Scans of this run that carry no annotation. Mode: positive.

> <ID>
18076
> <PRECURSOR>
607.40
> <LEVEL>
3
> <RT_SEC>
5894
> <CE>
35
       Product m/z relative abundance
          551.2957              100.0
          495.3615               31.5
//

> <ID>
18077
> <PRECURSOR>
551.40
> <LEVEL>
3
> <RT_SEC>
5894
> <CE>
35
       Product m/z relative abundance
          495.2875              100.0
//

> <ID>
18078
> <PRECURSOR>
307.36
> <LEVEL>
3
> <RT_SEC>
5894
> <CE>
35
       Product m/z relative abundance
          245.3405              100.0
          123.0494               55.3
          262.9379               34.5
          181.0040               26.1
          161.3480               23.7
          223.4663               20.6
          108.7090               15.0
          169.1718               12.9
          105.2879               11.1
          149.1487               10.5
          265.2992               10.4
          175.1518                7.4
          252.0141                7.0
          160.7406                7.0
           95.1536                6.7
          107.3120                6.0
          229.3274                5.9
          147.3032                5.8
//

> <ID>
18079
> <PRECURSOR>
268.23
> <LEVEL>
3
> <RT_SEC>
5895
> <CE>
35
       Product m/z relative abundance
          212.1153              100.0
          252.3216                5.2
//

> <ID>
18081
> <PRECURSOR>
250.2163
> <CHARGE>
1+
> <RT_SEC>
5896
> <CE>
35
       Product m/z relative abundance
          179.0396              100.0
          196.1608               31.5
          160.9982               25.9
           94.9592               22.8
           97.9972               17.4
          119.1038               15.6
           78.8893               11.5
          104.8919                9.8
          106.9211                9.6
          133.0139                9.5
          152.0856                8.9
          232.2014                8.8
          124.0865                7.7
           80.9366                6.3
           92.9129                5.6
          181.0443                5.3
          233.2720                5.3
           97.0053                5.2
//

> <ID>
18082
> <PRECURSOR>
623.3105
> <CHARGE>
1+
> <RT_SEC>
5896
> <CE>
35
       Product m/z relative abundance
          538.3004              100.0
          539.2916               53.8
          475.3165               14.1
          251.2033               12.7
          510.2734               11.5
          390.3367               11.1
          453.1951               10.2
          312.2007                8.8
          476.3189                6.0
          511.3619                5.7
          454.2355                3.5
          391.2369                3.4
          425.2318                3.2
          313.3127                2.5
          426.2863                2.2
//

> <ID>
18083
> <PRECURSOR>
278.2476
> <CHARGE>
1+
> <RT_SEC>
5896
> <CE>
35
       Product m/z relative abundance
          177.2096              100.0
          122.9944               63.2
           94.9026               27.1
          179.1575               26.6
          121.0931               23.6
           96.9237               21.6
          205.0936               16.2
           80.9544               14.5
          108.9837               12.6
          134.9989                9.4
          128.0504                7.5
          261.2540                7.0
          137.0193                6.6
          187.1474                6.3
           99.8788                5.0
           92.9455                3.5
          210.1937                3.4
          250.2114                3.0
//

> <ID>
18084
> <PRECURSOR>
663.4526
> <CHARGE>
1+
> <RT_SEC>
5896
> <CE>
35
       Product m/z relative abundance
          607.3531              100.0
          551.3658               55.4
          495.3464                7.8
//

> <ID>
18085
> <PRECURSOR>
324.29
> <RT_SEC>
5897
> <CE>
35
       Product m/z relative abundance
          268.2152              100.0
          306.3476               37.2
          307.3716               32.5
          263.2284               17.4
          245.2128               11.0
          211.9928                9.8
          188.9878                3.5
          253.9784                3.1
          225.9972                2.0
//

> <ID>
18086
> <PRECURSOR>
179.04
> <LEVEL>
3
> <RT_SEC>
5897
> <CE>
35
       Product m/z relative abundance
          119.0221              100.0
          161.0996               76.9
          107.0244               54.9
           95.0106               34.3
          120.6902               30.9
          133.0432               29.6
          104.8191               22.5
          108.9785               18.6
           66.8896               15.6
           91.3051               13.7
          122.7592                9.7
          150.9880                6.5
           68.8216                6.0
//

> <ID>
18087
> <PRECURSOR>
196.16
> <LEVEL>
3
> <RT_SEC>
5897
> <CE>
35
       Product m/z relative abundance
           96.0726              100.0
          109.2224               63.1
          110.8765               45.5
          122.8481               37.9
          126.1771               34.8
//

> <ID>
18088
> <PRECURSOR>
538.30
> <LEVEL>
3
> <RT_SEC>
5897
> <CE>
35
       Product m/z relative abundance
          453.1727              100.0
          510.2840               56.3
          425.2938               40.1
          364.3322               27.2
          520.4008               16.3
          397.2959               11.0
          511.3791                8.6
          416.4713                7.6
          494.3336                6.9
          371.1343                6.8
          407.2296                6.6
          279.1346                6.6
          402.2302                6.5
          192.1113                5.4
          362.5399                5.0
          426.5471                4.9
          427.2913                4.8
          390.1264                4.8
//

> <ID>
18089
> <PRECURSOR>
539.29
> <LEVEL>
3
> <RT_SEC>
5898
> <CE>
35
       Product m/z relative abundance
          454.2202              100.0
          426.3113               85.3
          511.4170               78.5
          521.4339               35.1
          365.2194               35.0
          453.2371               29.5
          425.4498               23.1
          495.2515               22.2
          372.2594               20.5
          391.3163               19.9
          417.1583               18.4
          398.3151               13.4
          371.2281               13.4
          306.5779               11.9
          403.3284               10.4
          485.2824               10.3
          395.4203                9.9
          510.6682                9.8
//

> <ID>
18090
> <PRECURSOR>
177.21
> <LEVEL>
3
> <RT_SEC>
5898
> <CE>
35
       Product m/z relative abundance
          121.0883              100.0
          135.1055               35.7
           94.9265               20.6
           87.0931                6.0
//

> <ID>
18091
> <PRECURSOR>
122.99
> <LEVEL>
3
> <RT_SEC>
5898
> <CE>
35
       Product m/z relative abundance
           80.9384              100.0
           56.8605               36.1
           66.9700                5.5
//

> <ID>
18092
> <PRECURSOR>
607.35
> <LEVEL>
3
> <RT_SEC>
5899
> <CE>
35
       Product m/z relative abundance
          551.2626              100.0
          495.3779               33.8
          551.8896                3.1
//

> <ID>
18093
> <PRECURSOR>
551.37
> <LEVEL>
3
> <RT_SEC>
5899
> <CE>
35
       Product m/z relative abundance
          495.3506              100.0
          548.1884                4.3
//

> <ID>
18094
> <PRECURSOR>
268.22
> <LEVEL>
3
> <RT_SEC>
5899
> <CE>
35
       Product m/z relative abundance
          212.1145              100.0
          252.0077                5.4
          149.4672                4.4
          196.2922                2.8
//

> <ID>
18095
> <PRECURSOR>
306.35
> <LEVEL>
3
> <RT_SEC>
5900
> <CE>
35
       Product m/z relative abundance
          135.3907              100.0
          278.1116               40.8
          221.2726               39.3
          222.0485               28.3
          238.5002               20.0
          236.2833               15.0
//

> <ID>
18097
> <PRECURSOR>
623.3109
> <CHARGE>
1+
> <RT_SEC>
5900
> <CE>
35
       Product m/z relative abundance
          538.2805              100.0
          539.2780               37.4
          475.2701               18.3
          390.1983               14.8
          251.2092               12.3
          453.1867               10.7
          312.2234                9.0
          510.2466                8.4
          476.3890                5.2
          425.2626                4.0
          454.3378                3.6
          391.2274                3.4
          227.0670                3.3
          362.2297                3.1
          511.3034                3.0
          364.2302                2.9
          540.2872                2.6
          313.2562                2.0
//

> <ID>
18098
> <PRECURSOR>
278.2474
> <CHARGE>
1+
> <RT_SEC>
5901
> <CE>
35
       Product m/z relative abundance
          177.1025              100.0
          123.0329               56.2
          109.0450               34.8
           97.0005               32.5
          120.9214               26.5
          179.0813               25.7
          261.2654               17.7
           95.0251               16.9
          135.1100               11.1
           80.9304               11.0
          136.8907               10.8
          222.1646                9.9
          260.1868                9.3
          128.0354                5.7
          163.0898                4.8
           83.0540                4.0
           92.8618                3.3
          179.9399                2.9
//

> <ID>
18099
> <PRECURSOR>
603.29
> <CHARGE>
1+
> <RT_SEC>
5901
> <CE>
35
       Product m/z relative abundance
          361.3285              100.0
          269.2264               67.4
          585.1105               39.6
          317.1166               30.2
          441.4433               17.7
          585.7369               11.2
          189.0617                8.3
          335.1374                7.4
          243.1496                7.1
          490.2403                6.7
          401.2771                5.8
          379.3967                5.5
          415.1279                4.9
          203.2085                4.7
          567.2755                4.7
          208.8694                4.7
          331.3654                4.7
          449.2946                4.0
//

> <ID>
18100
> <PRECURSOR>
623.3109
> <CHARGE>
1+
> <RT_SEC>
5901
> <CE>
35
       Product m/z relative abundance
          539.2868              100.0
          540.2885               51.8
          476.2644               21.4
          538.3835               21.3
          391.1972               13.6
          511.4396               11.1
          454.1142               10.2
          512.4440                6.8
          313.2516                6.6
          390.1179                6.2
          251.1245                6.1
          312.2029                5.8
          252.2816                5.3
          475.1996                5.3
          477.3093                4.7
          363.3123                4.7
          425.3470                3.4
          453.1331                3.3
//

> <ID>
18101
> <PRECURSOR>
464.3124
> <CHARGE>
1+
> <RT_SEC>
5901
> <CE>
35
       Product m/z relative abundance
          446.3550              100.0
          310.3528               32.3
//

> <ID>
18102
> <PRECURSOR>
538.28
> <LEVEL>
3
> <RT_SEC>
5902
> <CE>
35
       Product m/z relative abundance
          453.2501              100.0
          510.3576               64.2
          425.1750               61.0
          364.2393               56.2
          520.2682               22.8
          416.3893               12.9
          397.2250               12.4
          336.1189               11.8
          435.3079                9.5
          362.3873                9.5
          407.2914                8.3
          255.1855                8.2
          390.4536                7.8
          494.4099                7.3
          369.2795                7.1
          191.9419                7.0
          371.1686                6.9
          279.0732                6.8
//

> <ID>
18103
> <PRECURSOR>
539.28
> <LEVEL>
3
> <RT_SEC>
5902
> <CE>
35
       Product m/z relative abundance
          426.1764              100.0
          454.2446               95.7
          511.3663               81.6
          365.3033               47.4
          452.9854               20.2
          378.0009               18.5
          408.1093               15.8
          364.1966               15.6
          372.1892               14.5
          363.1707               12.9
          398.3596               12.5
          417.3706               10.4
          332.0406                9.1
          497.1638                8.4
          389.2505                8.0
          219.3140                7.8
          304.2595                7.5
          192.0471                7.4
//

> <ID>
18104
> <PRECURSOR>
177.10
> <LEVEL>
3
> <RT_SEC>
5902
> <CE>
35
       Product m/z relative abundance
          120.9624              100.0
          134.9680               18.5
           95.0928               11.0
          107.0000                8.0
           80.9305                2.3
//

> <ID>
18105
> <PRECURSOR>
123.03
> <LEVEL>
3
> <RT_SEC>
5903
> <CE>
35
       Product m/z relative abundance
           80.9856              100.0
           94.8768               13.3
           67.0240                3.5
//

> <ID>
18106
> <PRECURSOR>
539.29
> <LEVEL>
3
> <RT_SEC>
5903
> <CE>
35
       Product m/z relative abundance
          454.2003              100.0
          426.3252               55.9
          511.3425               54.7
          365.2421               34.0
          453.3226               27.5
          364.2369               22.9
          521.3324               21.3
          425.3035               18.8
          510.5160               17.0
          337.4044               12.9
          396.9536               12.7
          363.1776               12.4
          495.2557               11.8
          512.3034               11.7
          427.2559               11.1
          391.3123               11.1
          497.1966               10.4
          243.1381                8.8
//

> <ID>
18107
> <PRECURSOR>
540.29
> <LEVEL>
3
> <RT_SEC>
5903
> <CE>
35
       Product m/z relative abundance
          512.4036              100.0
          455.1675               41.4
          427.3727               17.0
          365.2632               15.6
          522.3782               10.3
          408.9900                8.6
          496.4092                8.6
          364.2222                8.0
          337.1185                7.4
          366.2108                7.2
          333.1000                6.8
          278.2549                6.8
          193.2381                5.9
          174.3127                5.6
          259.2783                5.6
          437.2479                5.6
          425.2548                5.6
          426.3932                4.9
//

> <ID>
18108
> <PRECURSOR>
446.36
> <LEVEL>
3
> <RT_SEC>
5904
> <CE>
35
       Product m/z relative abundance
          292.4119              100.0
//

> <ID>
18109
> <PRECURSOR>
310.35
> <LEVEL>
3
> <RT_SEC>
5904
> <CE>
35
       Product m/z relative abundance
          292.3492              100.0
          228.2766               14.0
          214.2784               11.1
          192.7582                9.9
          282.0449                8.0
           94.9077                6.5
          266.6534                6.1
          227.0758                5.8
           99.9597                3.8
//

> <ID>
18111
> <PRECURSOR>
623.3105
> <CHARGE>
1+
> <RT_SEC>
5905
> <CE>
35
       Product m/z relative abundance
          538.2851              100.0
          539.2643               37.8
          475.3214               21.4
          390.3126               14.2
          251.2361               11.8
          312.2824               10.9
          453.2072               10.7
          510.2535                8.7
          476.2883                5.7
          391.2014                4.8
          364.3148                4.5
          454.2800                4.4
          425.2311                4.1
          511.3864                2.6
          227.0525                2.6
          362.2906                2.4
          426.1942                2.3
          540.2604                2.3
//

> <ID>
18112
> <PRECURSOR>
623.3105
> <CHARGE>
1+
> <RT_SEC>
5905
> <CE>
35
       Product m/z relative abundance
          539.3370              100.0
          540.2579               21.5
          538.4617               21.0
          476.3513               19.3
          391.2488               14.6
          454.1805                9.9
          251.2201                9.4
          475.5279                8.2
          511.3059                7.7
          390.2596                7.5
          313.2988                6.4
          252.1989                6.0
          312.1816                5.9
          426.2327                4.4
          365.3140                3.7
          453.1804                3.4
          512.3956                2.9
          364.2882                2.3
//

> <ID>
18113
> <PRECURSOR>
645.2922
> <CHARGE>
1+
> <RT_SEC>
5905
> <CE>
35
       Product m/z relative abundance
          334.1710              100.0
          627.3544               81.2
          628.1792               17.5
          398.2591                5.2
          309.1671                5.0
          335.1985                4.7
          609.4973                4.4
          509.6620                3.5
          524.3028                3.1
          470.4652                2.7
          464.4020                2.6
          353.2504                2.3
          256.8792                2.2
          539.2449                2.2
          374.4171                2.0
//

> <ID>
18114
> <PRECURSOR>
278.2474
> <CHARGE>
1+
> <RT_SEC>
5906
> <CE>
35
       Product m/z relative abundance
          177.1604              100.0
          123.0947               66.4
           95.0188               31.5
          205.1554               26.8
          109.0073               26.0
          261.2675               25.1
          121.0162               22.9
          179.0266               19.6
          136.9905               13.9
           96.9472                9.3
          187.1698                9.2
          135.1490                7.3
           80.9652                7.1
          163.1774                5.6
          222.1172                5.2
           82.9284                4.8
          260.1759                4.4
          139.1450                2.8
//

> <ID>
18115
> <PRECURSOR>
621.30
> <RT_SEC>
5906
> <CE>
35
       Product m/z relative abundance
          536.2099              100.0
          603.2778               63.7
          602.5650               13.8
          518.3900               13.1
          266.8925               10.3
          508.3085               10.0
          327.1248                9.3
          454.5526                8.1
          428.1365                7.9
          590.4521                7.8
          270.1446                7.6
          439.5095                7.1
          209.2019                6.5
          589.5215                5.8
          342.1035                5.4
          491.3983                4.9
          255.9977                4.5
          551.4337                4.1
//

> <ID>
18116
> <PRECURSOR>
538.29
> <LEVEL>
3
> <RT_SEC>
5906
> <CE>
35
       Product m/z relative abundance
          453.2463              100.0
          510.3432               69.9
          425.1479               52.9
          364.2944               52.4
          520.2667               13.4
          255.1236               11.4
          397.3063                9.0
          494.2313                8.6
          435.2104                8.1
          362.1376                8.1
          407.2590                7.3
          371.1667                6.7
          390.3399                6.5
          331.1429                6.1
          274.9137                6.0
          388.3304                5.5
          403.2583                5.4
          402.2164                4.9
//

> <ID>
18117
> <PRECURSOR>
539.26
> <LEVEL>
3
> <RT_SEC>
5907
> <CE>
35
       Product m/z relative abundance
          454.2010              100.0
          511.4164               89.7
          426.2000               53.0
          365.1859               34.6
          453.3482               33.7
          364.2986               30.7
          425.2330               18.9
          363.4911               14.3
          366.0626               12.9
          305.9503               11.4
          255.1879               10.7
          497.2061               10.7
          495.0255               10.0
          408.2006                9.3
          510.1642                9.2
          398.2904                8.9
          521.4064                8.3
          371.3269                7.4
//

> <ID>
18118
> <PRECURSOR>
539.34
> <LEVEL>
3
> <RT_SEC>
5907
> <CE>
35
       Product m/z relative abundance
          454.2061              100.0
          511.2980               77.7
          365.2776               42.0
          426.2672               27.3
          364.2572               23.7
          453.5694               23.6
          521.1990               20.3
          495.3488               19.7
          372.1522               10.1
          512.2469               10.1
          436.3093                9.1
          408.1209                8.8
          339.3326                8.0
          425.5311                8.0
          398.3143                7.9
          303.3303                7.6
          218.3381                7.6
          353.3295                7.1
//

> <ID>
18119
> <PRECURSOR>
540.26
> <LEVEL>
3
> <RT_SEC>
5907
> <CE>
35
       Product m/z relative abundance
          512.4035              100.0
          454.1978               59.8
          455.4067               38.5
          365.1982               30.5
          426.3372               19.8
          391.3740               16.1
          427.2774               13.2
          511.1204               11.3
          437.3995               10.9
          337.2889                9.6
          496.3200                8.5
          364.2676                7.6
          425.6687                7.6
          319.2233                7.1
          453.1636                7.0
          332.1740                6.6
          360.2292                6.4
          395.3477                6.0
//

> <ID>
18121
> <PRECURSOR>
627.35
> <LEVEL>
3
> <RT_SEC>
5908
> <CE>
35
       Product m/z relative abundance
          342.4359              100.0
          459.3179               83.9
          515.4722               62.5
          609.3514               42.8
          339.2203               31.1
          407.7228               27.4
          416.8647               21.7
          583.7158               16.8
          309.1592               10.6
          495.4122                9.7
          237.6930                6.8
//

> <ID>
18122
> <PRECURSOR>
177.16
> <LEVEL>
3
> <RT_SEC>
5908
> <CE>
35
       Product m/z relative abundance
          121.0476              100.0
          134.9386               40.9
          109.0573               18.3
          107.3161               12.4
          148.9608               10.2
           95.0040                6.3
//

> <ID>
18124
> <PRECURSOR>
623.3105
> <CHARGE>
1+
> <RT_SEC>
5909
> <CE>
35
       Product m/z relative abundance
          539.3076              100.0
          540.2772               26.6
          538.4281               19.3
          476.2842               19.0
          454.2704               11.7
          391.2328               11.2
          251.1602                9.2
          511.3393                8.6
          390.1645                8.4
          313.2946                6.5
          475.2609                6.2
          312.2014                6.2
          252.1580                6.1
          426.2598                3.9
          477.3505                3.8
          365.2771                3.5
          453.2314                3.3
          227.0901                3.0
//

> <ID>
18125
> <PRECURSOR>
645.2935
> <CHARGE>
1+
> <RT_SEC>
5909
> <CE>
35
       Product m/z relative abundance
          334.2836              100.0
          627.2862               74.2
          628.3100               17.2
          335.1756                7.6
          560.2941                4.6
          398.2902                4.0
          256.9527                3.4
          509.2451                3.2
          301.0515                2.8
          309.1979                2.8
          497.5312                2.7
          609.3936                2.4
          524.6669                2.0
//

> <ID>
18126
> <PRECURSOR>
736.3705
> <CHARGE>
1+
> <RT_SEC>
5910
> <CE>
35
       Product m/z relative abundance
          623.1563              100.0
          538.3105               47.5
          623.8460                6.1
          718.5361                2.7
          662.2867                2.4
          542.0319                2.1
//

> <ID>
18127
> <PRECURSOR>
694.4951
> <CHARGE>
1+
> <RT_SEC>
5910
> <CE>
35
       Product m/z relative abundance
          663.4412              100.0
          607.3277                7.3
//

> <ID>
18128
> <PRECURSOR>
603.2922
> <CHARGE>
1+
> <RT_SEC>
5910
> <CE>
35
       Product m/z relative abundance
          361.4409              100.0
          585.0217               38.1
          317.2450               22.8
          287.1764               20.8
          331.2938               14.3
          585.9989               12.4
          441.4198               11.2
          299.1004                9.9
          241.2642                8.8
          553.6431                8.5
          423.2396                8.1
          520.5743                7.7
          466.2670                6.5
          455.9811                6.3
          203.1206                5.9
          504.9093                5.7
          383.0515                5.6
          285.2616                4.9
//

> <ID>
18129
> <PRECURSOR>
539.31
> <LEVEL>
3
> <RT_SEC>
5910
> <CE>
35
       Product m/z relative abundance
          454.2338              100.0
          511.3000               97.0
          426.2014               39.5
          453.2099               28.6
          365.2114               28.3
          364.2474               21.6
          495.4423               18.1
          521.2567               13.6
          403.2891               12.6
          391.2651               12.1
          363.2560               11.9
          417.2457               11.7
          256.1674               10.6
          398.3586               10.6
          497.3016               10.0
          362.1619                7.9
          425.3493                7.8
          436.3243                6.9
//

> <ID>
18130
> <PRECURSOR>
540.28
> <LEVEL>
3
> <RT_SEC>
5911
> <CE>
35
       Product m/z relative abundance
          512.3659              100.0
          455.2403               64.7
          426.2877               53.8
          427.1850               39.1
          366.3191               29.1
          454.3344               24.7
          498.6489               20.2
          364.3154               18.0
          496.3940               17.9
          396.2505               16.3
          522.3428               13.1
          399.2250               11.6
          425.3094               11.1
          269.4349                9.8
          365.2836                9.1
          237.0802                7.9
          306.2229                7.7
          256.2988                7.2
//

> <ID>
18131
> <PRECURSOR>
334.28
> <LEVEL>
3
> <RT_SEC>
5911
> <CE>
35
       Product m/z relative abundance
          136.0430              100.0
//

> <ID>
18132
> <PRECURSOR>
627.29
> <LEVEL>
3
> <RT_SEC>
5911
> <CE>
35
       Product m/z relative abundance
          523.0206              100.0
          371.5402               59.8
          459.2241               48.0
          539.2852               40.9
          433.5018               38.0
          257.2173               37.2
          265.1715               35.6
          331.2082               20.5
          206.1630               20.2
          523.6516               19.0
          309.2262               17.9
          393.7419               14.3
          465.4325               14.0
          495.0877               11.2
          311.1315               11.1
          345.0115               10.7
          300.7273                9.6
          219.0406                8.9
//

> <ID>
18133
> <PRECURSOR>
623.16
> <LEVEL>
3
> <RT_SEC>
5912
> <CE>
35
       Product m/z relative abundance
          538.3183              100.0
          425.0968                2.3
          453.0891                2.2
//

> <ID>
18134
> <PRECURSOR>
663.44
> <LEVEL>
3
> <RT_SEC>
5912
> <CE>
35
       Product m/z relative abundance
          607.4500              100.0
          551.2921               55.7
          606.8459                5.9
          495.3000                5.1
//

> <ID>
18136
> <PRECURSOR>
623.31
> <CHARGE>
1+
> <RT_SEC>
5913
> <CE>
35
       Product m/z relative abundance
          538.3532              100.0
          475.2365               17.2
          390.1980               14.8
          453.1875               10.5
          251.1441               10.1
          510.4362                9.1
          312.2621                7.7
          425.1957                4.3
          364.2399                4.0
          540.2070                2.6
          362.2317                2.1
//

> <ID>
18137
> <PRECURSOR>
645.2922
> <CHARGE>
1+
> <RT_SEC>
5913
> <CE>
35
       Product m/z relative abundance
          334.1788              100.0
          627.3184               67.9
          628.4013               15.9
          335.3456                6.5
          459.3568                5.2
          523.0434                5.1
          626.6275                4.7
          464.2951                3.3
          539.4244                2.6
          465.3875                2.5
//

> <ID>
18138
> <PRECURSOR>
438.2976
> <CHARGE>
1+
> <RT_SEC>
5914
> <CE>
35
       Product m/z relative abundance
          420.3234              100.0
          284.3555               29.0
          395.1509                3.8
//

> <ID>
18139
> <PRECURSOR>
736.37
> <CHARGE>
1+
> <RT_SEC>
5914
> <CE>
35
       Product m/z relative abundance
          623.2235              100.0
          538.2629               22.7
//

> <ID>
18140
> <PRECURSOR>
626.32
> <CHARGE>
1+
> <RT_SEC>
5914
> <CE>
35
       Product m/z relative abundance
          540.3268              100.0
          541.3470               35.6
          539.4067               33.4
          477.3052               14.0
          391.1829                8.5
          392.2091                8.3
          455.2074                7.8
          512.3683                6.3
          252.1582                5.6
          476.4076                4.6
          253.1431                4.0
          454.2548                3.9
          456.1556                3.9
          390.0695                3.8
          251.1914                3.8
          364.4384                3.5
          426.7561                3.3
          393.3055                3.2
//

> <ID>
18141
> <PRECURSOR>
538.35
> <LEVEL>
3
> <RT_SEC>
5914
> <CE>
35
       Product m/z relative abundance
          453.1680              100.0
          510.3994               56.7
          425.2433               55.0
          364.2395               30.9
          336.3083               13.1
          255.1526                9.7
          371.1671                8.4
          362.1807                7.8
          303.2649                6.7
          397.2272                5.4
          407.2201                5.4
          435.3317                4.8
          416.2461                4.8
          192.0324                4.6
          198.9656                3.9
          402.3676                3.7
          305.1887                3.6
          331.2445                3.6
//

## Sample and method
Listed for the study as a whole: food metagenome, blank sample
Acquired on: LTQ-FT (Thermo Fisher Scientific)
Sample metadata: food: Pork sausage Vienna; organism: food metagenome
Title: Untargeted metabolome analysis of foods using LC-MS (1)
